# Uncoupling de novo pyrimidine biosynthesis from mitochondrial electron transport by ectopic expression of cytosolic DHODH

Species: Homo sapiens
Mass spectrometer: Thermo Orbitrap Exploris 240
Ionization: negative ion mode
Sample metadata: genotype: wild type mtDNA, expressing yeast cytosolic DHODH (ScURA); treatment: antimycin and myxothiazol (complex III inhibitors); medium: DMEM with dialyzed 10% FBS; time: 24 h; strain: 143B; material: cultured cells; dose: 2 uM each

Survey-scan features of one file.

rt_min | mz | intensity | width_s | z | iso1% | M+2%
2.68 | 199.134 | 1.5e5 | 12 | - | - | -
2.69 | 430.993 | 2.1e5 | 8 | - | - | -
2.69 | 166.994 | 1.7e5 | 53 | - | - | -
2.71 | 237.134 | 2.6e5 | 24 | - | - | -
2.74 | 236.060 | 3.0e5 | 7 | - | - | -
2.76 | 60.986 | 4.6e5 | 17 | - | - | -
2.76 | 115.004 | 1.9e5 | 8 | - | - | -
2.77 | 481.177 | 4.1e5 | 17 | - | - | -
2.77 | 205.160 | 3.1e5 | 18 | - | - | -
2.77 | 670.283 | 2.1e5 | 9 | - | - | -
2.77 | 456.234 | 1.6e5 | 8 | - | - | -
2.79 | 218.096 | 3.1e5 | 9 | - | - | -
2.80 | 88.040 | 6.5e5 | 14 | - | - | -
2.80 | 146.025 | 1.3e5 | 13 | - | - | -
2.82 | 700.288 | 2.7e5 | 13 | - | - | -
2.82 | 235.170 | 1.2e5 | 11 | - | - | -
2.84 | 71.014 | 2.1e5 | 11 | - | - | -
2.84 | 204.088 | 1.5e5 | 7 | - | - | -
2.85 | 281.099 | 8.9e5 | 18 | - | - | -
2.85 | 73.030 | 7.4e5 | 39 | - | - | -
2.85 | 316.080 | 3.5e5 | 9 | - | - | -
2.85 | 219.101 | 1.5e5 | 10 | - | - | -
2.87 | 429.191 | 6.1e5 | 16 | - | - | -
2.87 | 439.219 | 4.8e5 | 8 | - | - | -
2.87 | 303.110 | 1.9e5 | 13 | - | - | -
2.87 | 235.121 | 1.9e5 | 11 | - | - | -
2.90 | 241.089 | 2.5e5 | 17 | - | - | -
2.90 | 157.087 | 2.4e5 | 7 | - | - | -
2.90 | 430.993 | 1.6e5 | 21 | - | - | -
2.91 | 338.062 | 2.0e5 | 21 | - | - | -
2.93 | 60.996 | 5.5e5 | 5 | - | - | -
2.94 | 60.995 | 7.4e5 | 4 | - | - | -
2.94 | 262.067 | 5.6e5 | 19 | - | - | -
2.94 | 60.980 | 2.5e5 | 11 | - | - | -
2.96 | 259.120 | 6.7e5 | 15 | 1 | 22 | -
2.98 | 303.081 | 4.5e5 | 21 | - | - | -
2.98 | 60.986 | 3.7e5 | 6 | - | - | -
2.98 | 130.051 | 2.8e5 | 13 | - | - | -
2.98 | 204.088 | 2.4e5 | 7 | - | - | -
2.99 | 60.999 | 5.4e5 | 7 | - | - | -
2.99 | 325.184 | 2.1e5 | 37 | - | - | -
3.02 | 308.116 | 2.4e5 | 19 | - | - | -
3.02 | 115.004 | 1.9e5 | 16 | - | - | -
3.04 | 162.960 | 1.7e5 | 18 | - | - | -
3.04 | 199.134 | 1.4e5 | 9 | - | - | -
3.05 | 190.072 | 5.0e5 | 13 | - | - | -
3.05 | 122.968 | 2.3e5 | 13 | - | - | -
3.07 | 235.121 | 2.1e5 | 24 | - | - | -
3.07 | 166.994 | 1.7e5 | 24 | - | - | -
3.08 | 228.127 | 3.6e5 | 19 | - | - | -
3.08 | 216.088 | 2.3e5 | 6 | - | - | -
3.08 | 312.011 | 1.7e5 | 4 | - | - | -
3.10 | 307.112 | 9.5e5 | 20 | - | - | -
3.10 | 167.058 | 1.5e5 | 16 | - | - | -
3.11 | 373.083 | 1.4e5 | 13 | - | - | -
3.11 | 213.150 | 1.4e5 | 6 | - | - | -
3.13 | 60.996 | 6.0e5 | 9 | - | - | -
3.13 | 60.986 | 5.7e5 | 7 | - | - | -
3.13 | 255.224 | 1.6e5 | 6 | - | - | -
3.15 | 61.000 | 6.4e5 | 7 | - | - | -
3.16 | 285.271 | 1.8e5 | 20 | - | - | -
3.22 | 311.169 | 1.7e5 | 16 | - | - | -
3.26 | 128.035 | 1.5e6 | 7 | - | - | -
3.27 | 160.062 | 2.7e5 | 14 | - | - | -
3.27 | 143.071 | 2.5e5 | 17 | - | - | -
3.29 | 312.011 | 2.2e5 | 14 | - | - | -
3.29 | 199.134 | 1.6e5 | 18 | - | - | -
3.30 | 91.029 | 2.9e5 | 18 | - | - | -
3.30 | 169.098 | 2.4e5 | 49 | - | - | -
3.30 | 430.993 | 2.1e5 | 13 | - | - | -
3.33 | 131.071 | 1.6e5 | 18 | - | - | -
3.36 | 238.128 | 1.7e5 | 8 | - | - | -
3.38 | 226.864 | 4.5e5 | 4 | - | - | -
3.40 | 187.042 | 4.5e5 | 14 | - | - | -
3.40 | 206.047 | 3.4e5 | 36 | - | - | -
3.41 | 102.056 | 1.3e5 | 8 | - | - | -
3.44 | 226.862 | 4.9e5 | 5 | - | - | -
3.44 | 269.249 | 1.9e5 | 25 | - | - | -
3.44 | 255.982 | 1.3e5 | 10 | - | - | -
3.46 | 285.271 | 1.8e5 | 33 | - | - | -
3.47 | 60.969 | 1.4e5 | 10 | - | - | -
3.49 | 226.864 | 4.4e5 | 10 | - | - | -
3.49 | 165.041 | 2.4e5 | 92 | - | - | -
3.49 | 60.009 | 2.4e5 | 30 | - | - | -
3.49 | 121.030 | 1.9e5 | 7 | - | - | -
3.49 | 199.038 | 1.8e5 | 20 | - | - | -
3.51 | 61.000 | 5.0e5 | 6 | - | - | -
3.52 | 60.986 | 6.4e5 | 8 | - | - | -
3.54 | 170.997 | 1.8e5 | 7 | - | - | -
3.55 | 60.999 | 4.6e5 | 7 | - | - | -
3.55 | 60.976 | 1.2e5 | 7 | - | - | -
3.57 | 166.994 | 1.2e5 | 7 | - | - | -
3.58 | 147.045 | 1.1e6 | 12 | - | - | -
3.58 | 430.993 | 2.0e5 | 24 | - | - | -
3.58 | 235.072 | 1.9e5 | 7 | - | - | -
3.60 | 199.000 | 2.1e5 | 30 | - | - | -
3.61 | 315.096 | 3.5e5 | 19 | - | - | -
3.61 | 204.064 | 3.4e5 | 13 | - | - | -
3.61 | 351.132 | 2.8e5 | 11 | - | - | -
3.61 | 337.078 | 2.2e5 | 11 | - | - | -
